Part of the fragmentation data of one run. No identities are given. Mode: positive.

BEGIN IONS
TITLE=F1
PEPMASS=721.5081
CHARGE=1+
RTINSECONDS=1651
184.1155 31
350.3449 7
370.1707 13
382.3729 100
383.4516 23
397.2993 44
415.0958 7
437.2510 9
545.3080 7
571.2412 12
581.2046 7
601.3561 12
610.3757 7
623.6866 10
634.7266 13
638.8609 30
639.6509 13
656.1156 10
660.8333 58
661.7451 37
663.4308 36
664.3990 8
665.3262 14
684.4742 15
685.5419 8
702.9263 61
703.8452 48
704.7531 14
END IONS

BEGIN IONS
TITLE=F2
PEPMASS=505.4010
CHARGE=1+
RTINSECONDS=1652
207.2560 5
221.0235 6
253.0230 49
271.1884 7
291.2379 4
329.3832 5
364.0283 6
379.3310 5
405.3611 7
406.4044 7
417.1844 6
420.2375 5
423.2453 8
424.3748 5
433.5169 17
436.7480 7
445.4718 19
447.3488 30
448.2748 4
459.2374 5
467.4834 4
477.4220 6
487.4981 100
488.3303 23
488.9432 5
495.9478 6
497.0467 20
503.3143 5
END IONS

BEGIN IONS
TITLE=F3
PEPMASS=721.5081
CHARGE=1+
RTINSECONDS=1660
184.0643 31
253.2977 16
355.2795 16
366.3300 14
382.4299 81
397.3221 63
409.4898 16
533.5524 18
535.2177 21
581.5244 32
593.1042 21
594.0949 17
595.2449 30
619.7137 18
634.7116 19
636.6407 30
639.3297 31
653.0251 29
661.0523 72
661.8174 71
663.5065 33
683.2633 18
686.1094 21
690.7983 15
702.0145 27
702.9079 65
703.5833 100
704.5984 28
END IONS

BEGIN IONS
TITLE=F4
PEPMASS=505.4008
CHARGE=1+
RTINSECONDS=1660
111.0861 7
167.0916 7
252.9497 39
269.0898 7
283.2280 9
331.2957 10
339.2164 10
341.1756 7
343.0510 9
375.2436 10
379.0894 17
385.4381 8
387.1499 7
389.3513 8
405.3145 8
409.2856 7
423.1943 7
427.9551 7
437.2546 15
445.0590 21
446.4201 11
447.2341 28
463.3853 20
469.5492 7
486.5819 17
487.4523 100
488.4278 40
496.7108 35
END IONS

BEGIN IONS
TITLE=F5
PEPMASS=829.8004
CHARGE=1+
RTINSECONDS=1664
523.8419 100
569.8192 20
570.7216 90
571.4026 31
812.7685 11
END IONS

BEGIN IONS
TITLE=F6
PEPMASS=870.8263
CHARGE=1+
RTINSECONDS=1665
423.5112 32
495.6529 27
517.7753 52
523.3345 69
551.6689 48
571.6953 33
693.8800 71
714.5396 100
742.7051 30
752.1003 67
810.0989 68
810.8227 56
824.7989 21
832.3806 80
END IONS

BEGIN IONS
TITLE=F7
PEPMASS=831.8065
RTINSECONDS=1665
523.5131 11
524.5078 28
525.5054 21
570.5856 32
571.5775 100
572.5782 82
813.7013 4
814.7646 8
END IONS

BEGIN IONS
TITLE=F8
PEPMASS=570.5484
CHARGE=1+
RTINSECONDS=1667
121.0636 8
135.1260 16
137.1388 9
149.1401 14
151.1622 7
225.1986 100
283.3009 7
299.3377 23
496.5533 17
END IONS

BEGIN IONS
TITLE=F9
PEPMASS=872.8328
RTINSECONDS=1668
269.2320 15
287.2166 17
296.1696 4
307.2605 7
309.3471 4
313.3878 11
369.1847 4
516.5990 5
547.4801 7
551.5456 100
571.4615 12
573.6255 9
575.4011 25
577.7158 12
599.5416 27
601.6803 14
605.5334 18
616.5673 7
644.6254 8
703.5965 4
789.3676 5
806.1411 5
836.8038 8
853.9444 5
855.7189 67
END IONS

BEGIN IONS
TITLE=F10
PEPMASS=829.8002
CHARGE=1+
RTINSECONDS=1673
523.5283 17
524.5384 23
570.6271 63
571.6313 100
813.8583 5
829.8036 7
END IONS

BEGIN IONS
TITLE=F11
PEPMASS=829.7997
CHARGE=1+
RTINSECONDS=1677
523.5678 15
570.8906 100
572.5701 8
END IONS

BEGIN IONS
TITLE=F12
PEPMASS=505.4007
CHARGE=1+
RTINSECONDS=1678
111.0287 12
225.1499 12
231.9924 7
253.0698 35
293.2215 10
319.3241 8
353.4284 7
365.1624 7
376.9293 8
378.1223 7
389.3183 8
391.4247 7
413.7894 7
415.3797 7
417.0856 11
423.2682 21
434.5136 10
437.1255 11
445.4461 31
446.2784 13
447.2926 26
460.7106 7
461.4103 14
463.2351 12
474.9669 11
487.5329 100
489.7281 10
497.0216 21
END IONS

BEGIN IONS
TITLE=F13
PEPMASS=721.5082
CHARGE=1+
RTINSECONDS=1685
184.0864 5
351.2150 100
352.2776 98
353.3207 12
364.4085 5
378.2005 5
382.4089 12
394.3779 5
397.2369 13
489.4666 4
574.5662 5
595.3947 11
636.3960 9
649.3942 4
661.6968 10
663.6007 10
675.6873 9
702.8481 13
703.7385 24
704.7449 7
END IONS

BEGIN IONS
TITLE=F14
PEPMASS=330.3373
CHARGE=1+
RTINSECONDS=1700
102.0257 35
106.0829 29
160.1863 23
175.0834 55
221.9581 34
244.9874 96
269.2593 22
270.1861 92
272.1109 9
286.3370 64
313.2930 100
END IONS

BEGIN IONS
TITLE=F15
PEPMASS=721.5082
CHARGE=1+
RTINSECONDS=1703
184.1655 30
351.1605 15
353.4014 20
363.2217 10
383.4507 9
384.7974 9
397.3265 33
494.5520 8
527.6312 11
540.7188 19
581.4875 13
593.4493 13
595.4168 15
633.5684 18
636.3431 14
639.3454 14
653.3599 12
659.4645 9
660.8868 17
661.6150 27
663.6771 35
667.7745 10
675.7311 17
681.8302 9
687.3275 16
703.4951 100
704.5502 15
712.7216 12
END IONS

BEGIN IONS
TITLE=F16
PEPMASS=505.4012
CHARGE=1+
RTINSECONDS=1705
119.1035 9
123.1187 15
193.2444 9
224.7939 11
253.0660 44
268.8645 10
320.3660 11
329.3738 10
341.3026 17
355.2720 15
371.2651 18
373.1158 13
376.1461 13
379.4448 17
413.2401 9
421.5162 22
423.2581 19
437.1651 28
445.4337 32
447.3126 56
448.7127 10
459.2973 14
464.3709 9
469.4868 15
486.7538 46
487.5495 100
488.4917 47
497.0917 41
END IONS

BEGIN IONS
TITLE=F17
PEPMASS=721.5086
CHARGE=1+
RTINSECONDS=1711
183.9570 36
295.3429 20
313.3270 16
338.3491 17
353.3806 61
382.7321 18
397.3790 80
437.0873 20
469.5385 19
491.3105 19
531.4705 22
579.5682 19
597.5105 30
601.6496 20
603.1620 17
623.6429 17
638.8919 21
661.2318 77
663.4363 56
675.5927 19
678.0291 19
687.6180 30
691.7177 17
693.0708 16
702.8702 66
703.7670 100
704.5560 16
711.5763 16
END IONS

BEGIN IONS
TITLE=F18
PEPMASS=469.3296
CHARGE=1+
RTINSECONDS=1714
329.2340 100
387.1725 8
411.2496 12
451.5008 9
END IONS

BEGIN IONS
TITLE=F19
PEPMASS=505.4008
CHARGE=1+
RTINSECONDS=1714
109.1346 13
252.8957 25
279.2799 6
283.1339 10
323.3582 6
335.3039 7
351.2083 15
357.3142 8
361.4405 8
363.2778 6
365.1190 7
378.9061 10
414.5049 6
419.4206 7
423.2540 14
432.5286 7
433.3813 8
434.3036 13
445.2600 27
446.4328 18
447.4480 32
449.7198 7
453.3251 11
461.2770 7
469.4684 14
473.4525 13
487.3814 100
488.4074 55
END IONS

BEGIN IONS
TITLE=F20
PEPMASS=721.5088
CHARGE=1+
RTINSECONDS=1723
177.1040 13
184.1180 32
372.3557 16
397.3754 79
409.0403 23
437.3773 34
464.5449 13
468.8495 21
487.5626 13
491.5522 12
496.6000 24
503.5292 31
508.5421 14
533.6127 31
577.6360 20
581.2440 19
601.6839 19
619.7551 18
639.4456 14
646.6593 22
660.9366 56
661.9088 25
663.4377 23
677.6367 23
685.5299 13
692.9225 18
702.8677 35
703.8335 100
END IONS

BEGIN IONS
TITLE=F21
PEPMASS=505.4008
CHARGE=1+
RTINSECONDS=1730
227.0859 7
231.2421 9
235.2556 6
252.9943 33
283.1633 11
309.1523 10
329.2628 19
337.8625 6
343.3313 6
351.3739 9
361.4189 7
392.8686 6
399.9266 6
413.7110 10
420.4775 17
423.2312 24
433.3412 24
444.9833 31
445.6525 7
447.0959 46
462.7010 10
463.4939 7
466.4284 10
477.4398 11
487.4907 100
488.3869 27
494.3087 8
497.0152 35
END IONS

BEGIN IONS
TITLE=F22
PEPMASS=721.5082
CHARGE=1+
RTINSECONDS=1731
184.1101 98
185.1243 20
337.1968 18
349.3396 15
356.3372 20
397.2053 100
408.4029 16
410.4674 15
467.5432 16
517.4441 14
533.5444 23
562.4446 13
583.4681 13
593.4476 19
597.4827 49
620.5563 20
621.6927 14
622.8036 16
636.2909 43
639.1837 41
645.1605 15
660.8885 37
661.6508 37
663.4515 76
675.7403 16
702.9831 50
703.7584 88
704.6526 70
END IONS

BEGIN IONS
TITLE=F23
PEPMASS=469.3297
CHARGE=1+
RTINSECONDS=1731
329.1646 100
387.1958 13
411.3385 14
452.3940 5
END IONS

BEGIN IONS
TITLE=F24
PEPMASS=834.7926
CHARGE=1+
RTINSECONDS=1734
101.8535 20
106.1169 23
184.0751 43
209.7661 37
264.7231 24
502.9050 27
513.4464 22
521.7586 26
545.4570 27
563.4971 24
570.5497 100
592.5377 72
593.5356 40
607.2814 25
614.2101 22
618.7863 25
649.8578 24
651.5208 24
663.5799 26
679.2807 26
680.9932 45
822.3459 25
END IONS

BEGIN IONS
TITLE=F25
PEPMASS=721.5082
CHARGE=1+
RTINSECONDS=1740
184.0527 90
235.2427 31
312.3335 28
339.3123 29
397.3108 80
407.3379 30
439.7484 42
465.4704 21
473.5115 20
571.3337 25
578.8480 23
595.1371 33
597.5021 29
601.5288 26
605.3423 30
607.4387 28
636.6233 30
639.5418 49
653.1884 32
660.8748 23
661.5436 69
663.3626 78
674.5225 29
675.4688 23
677.3198 24
702.6687 100
703.9171 88
704.5948 40
END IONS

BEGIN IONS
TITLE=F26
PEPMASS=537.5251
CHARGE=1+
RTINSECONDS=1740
113.0797 13
123.0811 7
127.0478 15
137.1258 7
141.1173 20
151.1680 5
155.1758 21
169.0925 18
179.1024 4
225.1742 26
239.1886 16
257.2359 6
263.2744 29
281.2912 100
282.2978 11
297.3186 42
309.3539 7
455.3437 7
477.3860 8
479.3263 8
504.2435 10
519.7694 43
END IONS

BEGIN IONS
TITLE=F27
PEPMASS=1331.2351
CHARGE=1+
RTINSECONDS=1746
1019.1844 12
1038.9371 12
1074.9277 13
1215.3190 13
1242.3806 38
1268.9625 25
1271.8625 4
1285.1931 19
1289.1602 17
1300.8824 14
1313.1816 100
1322.5312 32
END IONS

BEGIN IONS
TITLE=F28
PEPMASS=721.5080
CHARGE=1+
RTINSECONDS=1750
184.0547 79
312.3185 18
338.2008 19
351.2346 19
364.8233 20
381.2711 18
397.2803 68
437.1658 27
464.2791 18
533.4361 33
554.3813 34
561.6725 27
571.1381 18
574.5217 45
580.3900 26
589.4400 17
597.4581 30
611.4146 21
636.3709 23
639.0446 18
639.7091 23
660.7482 60
661.5726 48
663.2776 88
664.7286 19
685.6473 28
702.8857 100
703.7746 79
END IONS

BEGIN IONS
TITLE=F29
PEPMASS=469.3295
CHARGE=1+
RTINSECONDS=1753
329.2202 100
329.9031 4
387.2978 6
409.3465 5
411.3378 10
451.5083 7
452.3529 6
END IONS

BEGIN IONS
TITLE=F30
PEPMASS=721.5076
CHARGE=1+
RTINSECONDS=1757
165.9519 38
184.1649 39
364.3414 20
373.1202 17
397.3474 100
407.4005 23
437.1780 24
443.2735 14
483.4433 15
529.3799 22
540.4754 18
547.4439 14
555.5613 17
559.3001 13
595.3417 28
601.7689 13
605.1107 15
607.4659 13
636.3669 44
647.4343 36
660.5460 46
661.2571 87
663.3301 74
665.6483 32
666.7634 14
674.3983 16
702.8580 77
703.7629 88
END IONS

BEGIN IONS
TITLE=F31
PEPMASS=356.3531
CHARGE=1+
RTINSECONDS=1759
97.1295 22
101.1010 24
106.0881 72
271.1340 100
320.2766 22
337.8040 72
END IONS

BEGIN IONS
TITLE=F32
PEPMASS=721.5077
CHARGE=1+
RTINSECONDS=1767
184.0852 25
309.2807 15
366.3273 15
383.3604 20
397.3220 49
425.2739 14
465.2908 18
511.5911 14
524.4030 40
525.5125 17
556.4493 14
571.7487 19
574.5092 14
581.4547 21
582.7583 19
595.5563 26
597.7004 13
605.1815 28
636.4358 46
639.4666 13
643.5168 14
647.7632 36
661.4921 100
663.5428 97
664.7491 25
703.6985 64
704.6255 62
717.1008 13
END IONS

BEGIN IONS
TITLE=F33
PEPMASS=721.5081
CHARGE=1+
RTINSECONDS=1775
183.9216 31
347.3613 13
382.4231 23
397.2982 65
425.4915 16
437.2185 48
461.4857 35
463.2927 14
465.3894 15
470.3050 25
531.5879 13
579.4911 13
581.1958 24
595.2817 15
605.2345 22
623.6619 15
635.9844 22
636.5845 41
639.1787 35
645.5030 12
653.2064 20
660.8406 16
661.6530 55
663.4810 100
677.7887 19
678.6970 17
702.7563 100
704.6451 18
END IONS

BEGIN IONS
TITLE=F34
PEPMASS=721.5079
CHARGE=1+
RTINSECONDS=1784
184.0522 45
356.6941 17
365.3611 19
397.3730 100
422.3773 18
437.6907 11
467.7155 13
480.3966 14
505.4706 12
533.3521 10
539.7333 19
549.2473 12
553.3401 14
561.6245 19
605.3758 19
608.9265 11
631.6963 25
637.3930 15
638.8033 20
639.4230 20
647.6287 44
653.2892 32
659.5559 14
660.8616 18
661.8083 36
663.3516 83
702.8298 53
703.7269 100
END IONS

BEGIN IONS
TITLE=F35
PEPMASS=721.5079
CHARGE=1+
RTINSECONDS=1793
184.1587 65
185.1136 17
387.2429 20
391.2827 20
397.3621 100
437.6774 20
513.5499 33
559.6849 18
567.3359 27
573.6436 19
579.6019 18
580.9843 21
601.6469 18
603.3970 18
621.6378 29
634.7339 28
636.3042 67
639.0074 82
639.8094 28
653.3635 20
659.5057 28
660.5840 50
661.6441 36
663.5399 95
677.0057 17
694.3984 19
702.8874 59
703.8734 66
END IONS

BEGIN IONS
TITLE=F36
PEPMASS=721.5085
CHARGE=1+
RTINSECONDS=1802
184.0457 32
343.2703 19
364.3802 13
397.3220 47
415.2354 17
417.3520 20
443.2242 24
464.3707 16
465.0659 13
554.1791 14
557.5143 14
571.2719 18
578.5476 21
580.9166 24
597.6405 43
605.3748 37
634.7011 13
636.3085 18
637.2956 17
639.2467 78
643.6956 17
653.2980 63
661.5759 29
663.2984 100
674.8356 23
691.9072 15
702.7103 26
703.5427 69
END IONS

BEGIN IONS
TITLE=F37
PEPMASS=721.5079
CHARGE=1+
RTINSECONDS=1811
184.1188 54
325.2553 14
363.2624 15
364.4136 13
397.3694 34
415.1158 25
437.3353 46
457.0214 12
562.6254 42
563.5029 17
565.3987 13
577.0549 19
579.2716 12
581.3545 15
587.4965 15
597.6847 28
623.4354 15
635.9822 36
639.3843 74
653.1611 26
661.0147 16
661.6677 41
663.3955 100
675.8904 18
677.6082 34
685.7020 30
702.6574 21
703.6920 77
END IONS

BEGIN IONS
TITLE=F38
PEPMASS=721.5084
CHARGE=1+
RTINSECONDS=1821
157.0624 12
183.9691 30
283.3529 13
335.0153 18
336.1678 21
364.3467 23
385.4224 13
397.3819 56
443.1524 14
540.3193 16
557.1336 14
597.4046 16
601.5639 23
605.3010 19
633.5317 16
636.5288 55
639.2355 65
653.2269 47
658.6873 12
660.7379 16
661.5087 25
663.3911 100
685.5092 28
687.8232 15
702.5780 30
703.7430 49
704.4729 21
713.1484 34
END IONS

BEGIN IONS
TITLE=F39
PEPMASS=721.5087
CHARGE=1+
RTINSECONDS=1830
184.0928 22
235.0419 13
364.3997 18
397.3638 46
411.3620 15
464.2308 17
521.3287 13
551.2382 13
557.1474 26
571.1921 15
580.9843 27
581.5856 21
595.5164 19
605.3523 19
636.3450 40
639.2602 66
653.2000 20
661.4686 75
663.3410 100
665.6004 17
669.6815 14
676.4457 15
684.5925 15
686.8521 13
691.7208 19
702.6501 37
703.5720 58
704.9371 35
END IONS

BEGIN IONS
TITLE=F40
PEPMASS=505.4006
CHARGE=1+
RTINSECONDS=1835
213.1881 15
253.1349 66
294.1057 20
316.9087 18
333.1708 19
341.1875 31
355.0551 26
361.3941 21
373.4458 15
404.4643 21
417.3957 31
422.2710 17
423.2033 100
424.0560 55
429.3774 33
433.4323 37
436.0692 22
437.2811 56
445.4583 64
447.3480 36
448.3189 30
459.2323 42
463.8300 18
470.3759 35
487.4961 96
488.4308 99
489.4004 19
490.1534 20
END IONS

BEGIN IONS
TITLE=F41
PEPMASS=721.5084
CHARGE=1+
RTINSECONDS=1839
184.0402 18
387.1676 14
397.2922 100
425.4436 18
433.5326 17
435.3121 14
443.2689 17
463.3168 23
464.2624 29
465.2928 23
509.3133 17
547.6255 15
554.5554 20
557.1217 14
562.5505 14
574.6005 16
577.3983 23
579.4996 40
581.3700 30
609.7546 14
623.6609 14
636.3285 37
639.3235 32
661.5974 94
662.9494 33
663.5575 85
702.6406 80
703.9109 80
END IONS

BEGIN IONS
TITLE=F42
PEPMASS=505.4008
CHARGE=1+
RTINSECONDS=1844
241.2406 20
252.9381 46
261.2564 11
293.2638 10
313.2389 13
321.2295 11
341.4025 13
355.0791 16
364.9883 20
370.8785 11
378.3889 17
387.1559 19
389.3805 10
407.3823 14
411.0155 15
417.2476 24
418.2620 14
420.2152 15
423.2443 50
424.0536 27
437.1966 39
444.7021 34
445.4449 33
447.3265 50
459.3142 11
467.4716 12
487.4968 100
488.4470 75
END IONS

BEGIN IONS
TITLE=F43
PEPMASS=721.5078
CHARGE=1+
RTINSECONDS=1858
357.2546 29
366.6950 29
397.3434 64
437.3327 26
492.5812 19
497.5188 15
503.2739 16
511.3495 19
552.7642 18
554.3256 16
557.2422 25
577.7863 28
585.1140 15
597.5682 17
636.2724 43
637.0137 27
638.4547 19
639.2139 77
653.2065 43
654.0241 21
661.2977 46
662.2240 27
663.4247 100
686.6648 24
702.5848 42
703.5458 47
704.4044 31
707.4319 26
END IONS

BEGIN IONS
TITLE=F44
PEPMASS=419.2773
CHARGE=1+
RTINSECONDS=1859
149.0428 9
254.0753 5
255.0056 77
265.2960 4
269.0287 100
275.1707 12
291.3293 5
293.2251 9
301.2923 5
332.9637 5
336.4023 10
337.2487 29
351.1427 9
359.1268 7
361.0660 18
400.4245 8
END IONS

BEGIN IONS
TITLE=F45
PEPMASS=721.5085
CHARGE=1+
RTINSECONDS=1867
284.3382 41
363.4359 22
393.2650 17
397.3431 92
436.3261 21
437.2838 21
483.1620 26
495.2672 22
557.5770 20
561.3703 19
563.7274 43
571.4189 44
581.2910 24
581.9747 20
592.9928 30
605.5864 33
636.2943 54
637.8376 36
638.8946 89
639.5364 57
646.8102 19
653.2106 52
661.5203 100
663.4750 50
685.5330 27
702.8066 72
703.5599 91
704.6837 27
END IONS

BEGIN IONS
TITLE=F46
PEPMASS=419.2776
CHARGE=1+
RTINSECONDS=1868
127.1553 14
148.9716 10
254.9728 58
268.0836 7
268.9539 100
275.1941 18
293.1294 7
301.3250 5
337.1589 14
351.0637 6
401.4254 20
END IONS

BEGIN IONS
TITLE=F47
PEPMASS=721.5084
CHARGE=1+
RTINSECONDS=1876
184.0549 74
363.2171 22
397.3580 74
453.4864 39
464.3160 46
469.2569 22
489.2545 22
495.3949 33
503.4783 23
538.6562 22
540.8076 26
554.2553 31
577.3181 26
581.1700 57
589.5297 23
595.1634 29
618.8290 44
633.1798 23
636.3983 28
639.2055 99
647.3879 24
652.8739 58
653.7059 42
660.5355 22
661.3743 100
663.5347 60
702.6943 31
703.7159 70
END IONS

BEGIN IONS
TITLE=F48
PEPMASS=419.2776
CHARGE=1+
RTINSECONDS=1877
85.1009 6
127.1620 11
148.9891 14
187.0108 7
247.2346 5
254.9915 100
268.1900 5
268.9883 94
275.1721 20
287.2052 4
293.2350 6
301.1359 6
303.2892 5
337.2140 33
345.3359 4
351.0563 10
359.0788 19
361.1838 13
363.3993 5
400.3056 5
401.4138 16
END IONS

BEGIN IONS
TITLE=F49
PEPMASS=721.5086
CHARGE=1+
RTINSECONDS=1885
184.1461 33
364.2514 37
379.3629 19
397.2413 34
437.1848 19
465.2948 16
492.3372 16
515.3011 20
521.0546 22
535.5081 17
556.3485 21
557.1219 49
568.4742 16
579.2682 17
597.6969 26
599.2788 20
601.5464 38
606.1680 15
623.4985 39
635.3359 51
639.0612 100
639.6764 17
653.1939 82
661.4566 50
663.6262 65
677.7083 19
702.5217 18
703.8328 41
END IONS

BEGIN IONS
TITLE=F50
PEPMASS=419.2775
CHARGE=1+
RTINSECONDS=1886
127.0681 13
149.0339 13
254.9310 94
269.0153 100
275.1218 14
293.1912 15
301.0429 4
337.2825 14
351.0178 6
359.1710 6
361.2112 4
400.4526 5
401.4057 22
END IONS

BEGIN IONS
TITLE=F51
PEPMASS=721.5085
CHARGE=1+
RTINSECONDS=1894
184.1052 39
338.3109 25
364.3706 83
372.4346 18
393.2167 19
397.3014 55
406.1124 24
415.3571 33
437.2365 49
457.3077 18
468.3438 20
493.5184 17
495.1581 30
579.1382 21
580.6399 34
597.5470 35
603.3868 20
605.3836 25
636.2371 36
639.0857 100
651.8347 35
652.7811 49
653.6157 31
661.5367 46
663.4397 72
678.9426 22
702.5845 31
703.6716 80
END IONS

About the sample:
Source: Homo sapiens
Instrument: LTQ Orbitrap Velos
Material: cells
Treatment: viral protein orf8 plasmid
Strain: HEK293T
Time: 48 h
Data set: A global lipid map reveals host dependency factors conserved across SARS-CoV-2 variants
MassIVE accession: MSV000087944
